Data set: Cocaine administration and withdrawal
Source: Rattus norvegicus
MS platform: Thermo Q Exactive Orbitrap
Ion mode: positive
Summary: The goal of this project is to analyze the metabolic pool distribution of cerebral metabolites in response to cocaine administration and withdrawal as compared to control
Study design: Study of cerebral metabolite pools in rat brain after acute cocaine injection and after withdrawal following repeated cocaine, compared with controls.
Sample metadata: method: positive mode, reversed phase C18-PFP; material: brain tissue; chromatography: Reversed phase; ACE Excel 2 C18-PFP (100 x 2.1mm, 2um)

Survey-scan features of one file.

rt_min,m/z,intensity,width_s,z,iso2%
3.07,777.2,6.6e4,3,-,-
3.07,655.4,4.3e4,5,-,-
3.07,781.0,4.0e4,3,-,-
3.07,745.7,3.6e4,2,-,-
3.07,680.3,3.4e4,5,-,-
3.07,881.7,3.1e4,4,-,-
3.07,833.2,3.1e4,7,-,-
3.08,760.7,1.2e5,4,-,-
3.08,774.6,1.1e5,4,1,-
3.08,877.6,9.9e4,2,-,-
3.08,753.3,9.5e4,5,-,-
3.08,619.9,9.5e4,4,-,-
3.08,804.1,8.2e4,3,-,-
3.08,803.1,5.4e4,3,-,-
3.08,819.9,5.0e4,4,1,-
3.08,620.4,4.6e4,5,-,-
3.08,621.8,4.5e4,3,-,-
3.08,172.2,4.1e4,13,-,-
3.08,622.8,3.6e4,2,-,-
3.08,808.0,3.1e4,2,-,-
3.08,835.0,3.1e4,5,-,-
3.08,746.4,2.9e4,3,-,-
3.09,815.0,1.2e5,4,-,-
3.09,702.2,1.1e5,3,1,-
3.09,378.1,7.8e4,2,1,-
3.09,827.7,6.8e4,3,-,-
3.09,931.2,6.3e4,4,-,-
3.09,817.4,5.3e4,8,-,-
3.09,846.3,5.2e4,2,-,-
3.09,734.5,4.6e4,3,-,-
3.09,614.4,4.3e4,2,-,-
3.09,536.5,3.6e4,2,-,-
3.09,751.0,3.1e4,6,-,-
3.09,747.9,3.1e4,4,-,-
3.09,967.7,3.0e4,5,-,-
3.09,851.5,2.9e4,5,-,-
3.09,657.7,2.8e4,4,-,-
3.09,774.2,1.0e5,6,-,-
3.09,711.5,8.9e4,2,-,-
3.09,683.9,7.0e4,4,-,-
3.09,611.2,5.0e4,3,-,-
3.09,695.1,4.7e4,3,-,-
3.09,653.6,4.4e4,4,-,-
3.09,645.6,4.0e4,5,-,-
3.09,853.6,3.9e4,4,-,-
3.09,670.1,3.5e4,3,-,-
3.09,844.3,2.9e4,9,1,-
3.09,569.4,2.8e4,4,-,-
3.10,170.9,1.2e5,2,-,-
3.10,652.1,1.0e5,4,-,-
3.10,156.1,9.6e4,2,-,-
3.10,138.2,8.5e4,2,-,-
3.10,629.0,8.3e4,1,-,-
3.10,826.7,7.5e4,2,-,-
3.10,798.7,7.3e4,5,1,-
3.10,993.6,5.4e4,3,-,-
3.10,874.9,4.7e4,3,-,-
3.10,779.2,4.5e4,4,-,-
3.10,720.7,4.1e4,2,-,-
3.10,677.5,3.9e4,2,-,-
3.10,835.8,3.9e4,3,-,-
3.10,876.8,3.7e4,3,-,-
3.10,789.9,3.6e4,3,-,-
3.10,892.5,3.5e4,2,-,-
3.10,92.5,3.2e4,3,-,-
3.10,925.1,3.1e4,3,-,-
3.10,866.4,3.1e4,10,-,-
3.10,277.1,3.0e4,2,-,-
3.10,708.7,3.0e4,2,-,-
3.10,690.6,2.8e4,9,-,-
3.11,824.2,1.1e5,3,-,-
3.11,455.0,9.9e4,2,-,-
3.11,734.0,5.4e4,2,-,-
3.11,348.2,5.0e4,2,-,-
3.11,701.0,4.6e4,3,-,-
3.11,847.6,3.9e4,4,1,-
3.11,155.1,3.8e4,40,-,-
3.11,273.1,3.7e4,2,-,-
3.11,864.3,3.7e4,9,-,-
3.11,889.7,3.5e4,3,1,-
3.11,808.3,3.3e4,5,-,-
3.11,346.3,2.9e4,3,-,-
3.11,691.2,2.9e4,6,-,-
3.11,783.3,2.7e4,2,-,-
3.11,797.0,2.7e4,4,-,-
3.11,701.4,1.1e5,2,-,-
3.11,732.1,1.0e5,4,-,-
3.11,694.6,9.9e4,5,1,-
3.11,810.0,8.3e4,3,-,-
3.11,759.6,8.2e4,2,-,-
3.11,779.7,5.9e4,4,-,-
3.11,638.8,5.5e4,4,-,-
3.11,660.5,4.8e4,3,-,-
3.11,841.3,4.6e4,2,-,-
3.11,838.1,4.5e4,8,-,-
3.11,833.6,4.5e4,2,-,-
3.11,798.2,4.3e4,2,-,-
3.11,565.0,4.3e4,2,-,-
3.11,746.8,4.3e4,3,-,-
3.11,726.1,4.1e4,2,-,-
3.11,968.7,4.1e4,4,-,-
3.11,846.9,4.1e4,7,-,-
3.11,961.3,3.9e4,3,-,-
3.11,624.5,3.4e4,3,-,-
3.11,796.2,3.3e4,6,-,-
3.11,907.1,3.2e4,2,-,-
3.11,665.0,3.1e4,4,-,-
3.11,723.9,2.9e4,2,-,-
3.11,850.9,2.8e4,7,-,-
3.11,643.9,2.8e4,2,-,-
3.12,662.0,8.8e4,3,-,-
3.12,908.4,6.8e4,3,-,-
3.12,805.3,5.8e4,5,-,-
3.12,570.5,4.3e4,3,-,-
3.12,607.9,4.1e4,3,-,-
3.12,293.2,4.0e4,2,-,-
3.12,863.1,3.7e4,4,-,-
3.12,625.3,3.2e4,4,-,-
3.12,304.1,2.8e4,5,-,-
3.13,708.1,6.3e4,3,-,-
3.13,605.8,5.6e4,2,-,-
3.13,768.8,4.9e4,2,-,-
3.13,845.4,4.6e4,5,-,-
3.13,925.6,4.4e4,4,1,-
3.13,188.1,3.8e4,22,-,-
3.13,789.2,3.2e4,3,-,-
3.14,908.9,9.1e4,3,1,-
3.14,925.8,6.3e4,3,-,-
3.14,717.7,5.5e4,6,-,-
3.14,807.5,3.4e4,3,-,-
3.14,943.6,3.3e4,8,-,-
3.14,647.9,2.9e4,4,-,-
3.14,506.3,2.7e4,5,-,-
3.14,728.8,4.8e4,5,-,-
3.14,748.9,4.7e4,8,-,-
3.14,767.8,4.1e4,4,-,-
3.14,561.5,3.9e4,3,-,-
3.14,710.4,3.2e4,2,-,-
3.14,693.1,2.9e4,2,-,-
3.14,962.2,2.8e4,3,-,-
3.15,960.0,1.0e5,4,-,-
3.15,830.2,5.9e4,2,-,-
3.15,594.3,5.6e4,2,-,-
3.15,748.4,5.1e4,4,-,-
3.15,841.6,4.4e4,3,-,-
3.15,848.2,3.8e4,5,1,-
3.15,94.3,2.9e4,2,-,-
3.15,307.3,2.8e4,4,-,-
3.16,754.5,5.2e4,3,-,-
3.16,228.1,4.6e4,3,-,-
3.16,104.3,4.3e4,23,-,-
3.16,705.5,4.2e4,5,-,-
3.16,688.3,3.9e4,2,-,-
3.16,712.0,3.7e4,3,-,-
3.16,582.5,3.4e4,4,-,-
3.16,729.5,3.4e4,2,-,-
3.16,977.4,3.3e4,5,-,-
3.16,736.4,9.5e4,3,-,-
3.16,839.8,5.0e4,2,-,-
3.16,725.6,3.5e4,6,-,-
3.16,359.3,3.2e4,2,-,-
3.16,176.1,3.1e4,19,-,-
3.17,961.0,6.8e4,3,-,-
3.17,661.5,4.6e4,4,-,-
3.17,962.6,3.5e4,2,-,-
3.17,827.2,2.8e4,3,-,-
3.18,752.7,5.0e4,2,-,-
3.18,503.3,4.5e4,2,-,-
3.18,732.7,4.3e4,3,-,-
3.18,712.6,4.2e4,2,1,-
3.18,839.1,4.0e4,5,1,-
3.18,890.9,3.7e4,3,-,-
3.18,525.4,3.7e4,2,-,-
3.18,915.5,2.9e4,4,-,-
3.18,641.2,2.8e4,2,-,-
3.18,791.5,6.8e4,6,-,-
3.18,755.5,3.7e4,6,1,-
3.18,759.8,3.5e4,3,-,-
3.18,773.3,3.3e4,2,-,-
3.18,279.2,2.9e4,5,-,-
3.19,588.0,5.9e4,3,-,-
3.19,232.1,4.4e4,3,-,-
3.19,362.2,4.4e4,3,1,-
3.19,361.1,3.8e4,2,-,-
3.19,780.6,3.2e4,4,-,-
3.19,916.2,3.1e4,2,-,-
3.19,937.9,2.7e4,4,-,-
3.20,897.9,1.2e5,4,-,-
3.20,785.4,1.1e5,3,1,-
3.20,174.1,9.5e4,3,-,-
3.20,721.3,9.2e4,5,-,-
3.20,816.3,6.0e4,4,-,-
3.20,583.4,5.6e4,4,-,-
3.20,770.8,5.5e4,3,1,-
3.20,809.6,5.3e4,3,-,-
3.20,191.1,4.4e4,4,-,-
3.20,907.8,4.2e4,4,-,-
3.20,621.2,4.2e4,4,-,-
3.20,704.4,4.0e4,5,-,-
3.20,612.4,3.6e4,4,1,-
